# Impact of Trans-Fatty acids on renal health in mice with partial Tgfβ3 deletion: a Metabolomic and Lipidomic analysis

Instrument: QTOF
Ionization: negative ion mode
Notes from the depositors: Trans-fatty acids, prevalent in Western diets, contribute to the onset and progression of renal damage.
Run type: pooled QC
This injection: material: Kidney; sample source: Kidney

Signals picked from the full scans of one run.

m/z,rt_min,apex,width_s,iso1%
209.007,0.18,9.5e2,15,-
239.907,0.26,1.4e3,8,-
257.006,0.30,1.3e3,19,-
257.009,0.31,1.3e3,16,-
207.919,0.31,9.4e2,5,-
207.992,0.53,1.0e3,14,-
209.007,0.53,9.5e2,9,-
420.843,0.55,1.1e3,21,-
236.950,0.61,1.3e3,26,-
120.940,0.61,9.6e2,5,-
322.882,0.63,3.6e3,3,-
188.934,0.63,3.5e3,5,-
204.981,0.63,3.1e3,6,-
305.861,0.63,3.1e3,4,-
340.855,0.63,2.9e3,6,-
116.999,0.63,2.9e3,5,-
172.866,0.63,2.8e3,4,-
215.865,0.63,2.6e3,6,-
176.950,0.63,2.5e3,6,-
56.944,0.63,2.2e3,4,-
171.876,0.63,2.1e3,3,-
56.964,0.63,2.0e3,7,-
70.999,0.63,2.0e3,4,-
57.962,0.63,1.9e3,4,-
57.952,0.63,1.9e3,4,-
94.917,0.63,1.8e3,5,-
208.915,0.63,1.8e3,5,-
115.991,0.63,1.7e3,7,-
127.885,0.63,1.6e3,4,-
376.840,0.63,1.6e3,4,-
523.772,0.63,1.6e3,4,-
278.904,0.63,1.5e3,5,-
86.954,0.63,1.5e3,5,-
288.937,0.63,1.3e3,7,-
296.993,0.63,1.2e3,5,-
424.783,0.63,1.2e3,5,-
92.902,0.63,1.2e3,4,-
99.946,0.63,1.1e3,24,-
144.869,0.63,1.1e3,4,-
98.938,0.63,1.1e3,11,-
72.939,0.63,1.1e3,4,-
275.907,0.63,1.1e3,5,-
583.744,0.63,9.3e2,4,-
370.004,0.65,3.2e3,5,-
249.978,0.65,2.8e3,7,-
413.003,0.65,2.7e3,6,-
521.773,0.65,2.7e3,4,-
476.777,0.65,2.3e3,6,-
680.058,0.65,2.1e3,6,61
221.976,0.65,1.4e3,7,-
369.012,0.65,1.4e3,7,-
117.936,0.65,1.3e3,5,-
292.980,0.65,1.2e3,9,-
323.903,0.65,1.0e3,17,-
206.919,0.65,1.0e3,8,-
395.985,0.65,9.4e2,7,-
104.929,0.66,3.4e3,6,-
226.966,0.66,3.0e3,5,-
443.829,0.66,2.7e3,5,-
294.954,0.66,1.8e3,5,-
260.917,0.66,1.5e3,4,-
666.006,0.66,1.4e3,7,-
530.026,0.66,1.0e3,7,-
487.021,0.66,9.4e2,8,-
131.083,0.68,3.1e3,5,-
187.942,0.68,1.1e3,6,-
378.082,0.70,3.5e3,6,-
138.056,0.70,1.5e3,7,-
101.023,0.71,3.1e3,7,-
178.017,0.71,3.0e3,4,-
243.957,0.71,2.7e3,4,-
394.053,0.71,2.0e3,5,-
346.971,0.71,1.8e3,8,-
59.013,0.73,3.7e3,7,-
108.901,0.73,3.6e3,5,-
142.875,0.73,3.5e3,6,-
507.067,0.73,3.5e3,5,-
128.876,0.73,3.4e3,9,-
106.980,0.73,3.4e3,6,-
418.028,0.73,3.3e3,6,-
167.872,0.73,3.2e3,6,-
204.003,0.73,3.1e3,5,-
110.898,0.73,3.0e3,6,-
436.007,0.73,2.9e3,6,-
203.831,0.73,2.9e3,5,-
95.934,0.73,2.8e3,5,-
430.045,0.73,2.7e3,8,-
388.957,0.73,2.7e3,6,-
379.085,0.73,2.6e3,7,-
71.013,0.73,2.5e3,8,-
98.950,0.73,2.3e3,7,-
124.989,0.73,2.3e3,6,-
363.925,0.73,2.2e3,9,-
405.900,0.73,1.9e3,5,-
394.948,0.73,1.7e3,6,-
79.957,0.73,1.7e3,6,-
520.912,0.73,1.6e3,6,-
377.018,0.73,1.4e3,7,-
354.057,0.73,1.3e3,4,-
430.925,0.73,1.3e3,5,-
343.003,0.73,1.2e3,4,-
304.924,0.73,1.1e3,5,-
120.011,0.73,9.4e2,4,-
165.835,0.75,3.6e3,5,-
336.061,0.75,3.4e3,7,-
528.106,0.75,3.3e3,4,35
202.877,0.75,3.1e3,5,-
485.085,0.75,3.0e3,5,-
144.871,0.75,3.0e3,6,-
347.859,0.75,2.9e3,4,-
347.991,0.75,2.8e3,6,-
356.007,0.75,2.5e3,5,-
150.041,0.75,2.5e3,6,-
249.020,0.75,2.5e3,5,-
170.868,0.75,2.4e3,9,-
237.936,0.75,2.4e3,8,-
131.035,0.75,2.3e3,5,-
190.942,0.75,2.1e3,5,-
523.042,0.75,2.0e3,5,-
287.924,0.75,2.0e3,4,-
253.050,0.75,2.0e3,9,-
186.876,0.75,2.0e3,4,-
249.878,0.75,1.9e3,4,-
94.980,0.75,1.9e3,7,-
85.029,0.75,1.9e3,7,-
439.069,0.75,1.9e3,5,-
544.080,0.75,1.8e3,4,-
324.093,0.75,1.8e3,9,-
484.041,0.75,1.7e3,4,-
189.986,0.75,1.6e3,4,-
455.043,0.75,1.6e3,4,-
282.930,0.75,1.4e3,5,-
212.001,0.75,1.3e3,8,-
214.908,0.75,1.2e3,5,-
258.953,0.75,9.4e2,6,-
187.871,0.76,3.7e3,5,-
179.840,0.76,3.6e3,4,-
143.864,0.76,3.6e3,6,-
279.088,0.76,3.6e3,6,-
146.081,0.76,3.6e3,9,-
247.062,0.76,3.1e3,6,-
277.840,0.76,2.7e3,4,-
177.843,0.76,2.5e3,4,-
403.149,0.76,2.5e3,8,-
129.018,0.76,2.4e3,9,-
283.079,0.76,2.2e3,6,-
364.107,0.76,2.1e3,6,-
450.137,0.76,2.1e3,5,-
524.176,0.76,2.1e3,6,-
279.861,0.76,1.8e3,4,-
243.897,0.76,1.8e3,4,-
276.077,0.76,1.7e3,5,-
199.037,0.76,1.7e3,9,-
177.040,0.76,1.6e3,8,-
471.152,0.76,1.5e3,7,-
549.175,0.76,1.5e3,6,-
149.898,0.76,1.5e3,5,-
281.922,0.76,1.4e3,4,-
147.028,0.76,1.4e3,7,-
169.870,0.76,1.3e3,4,-
117.019,0.76,1.3e3,8,-
191.859,0.76,1.2e3,4,-
103.002,0.76,1.2e3,7,-
180.064,0.76,1.1e3,6,-
341.080,0.76,9.9e2,7,-
87.009,0.76,9.8e2,10,-
146.982,0.78,3.7e3,6,-
650.138,0.78,3.3e3,5,-
530.140,0.78,2.8e3,8,-
269.957,0.78,2.7e3,7,-
236.020,0.78,2.5e3,7,-
274.916,0.78,2.2e3,8,-
216.054,0.78,2.0e3,8,-
233.046,0.78,1.8e3,4,-
172.989,0.78,1.8e3,5,-
385.136,0.78,1.8e3,7,-
403.904,0.78,1.7e3,6,-
183.877,0.78,1.7e3,4,-
199.035,0.78,1.6e3,8,-
277.972,0.78,1.6e3,6,-
145.028,0.78,1.5e3,6,-
148.980,0.78,1.5e3,4,-
389.128,0.78,1.5e3,7,-
221.924,0.78,1.4e3,6,-
106.899,0.78,1.4e3,7,-
378.944,0.78,1.4e3,4,-
261.077,0.78,1.3e3,4,-
205.033,0.78,1.3e3,6,-
249.078,0.78,1.3e3,7,-
107.048,0.78,1.2e3,10,-
255.087,0.78,1.2e3,5,-
333.058,0.78,1.1e3,5,-
293.868,0.78,1.0e3,4,-
372.106,0.78,1.0e3,4,-
107.906,0.78,1.0e3,5,-
272.871,0.80,3.4e3,4,-
217.930,0.80,3.0e3,7,-
1010.026,0.80,2.5e3,7,-
274.868,0.80,2.4e3,4,-
203.013,0.80,2.4e3,5,-
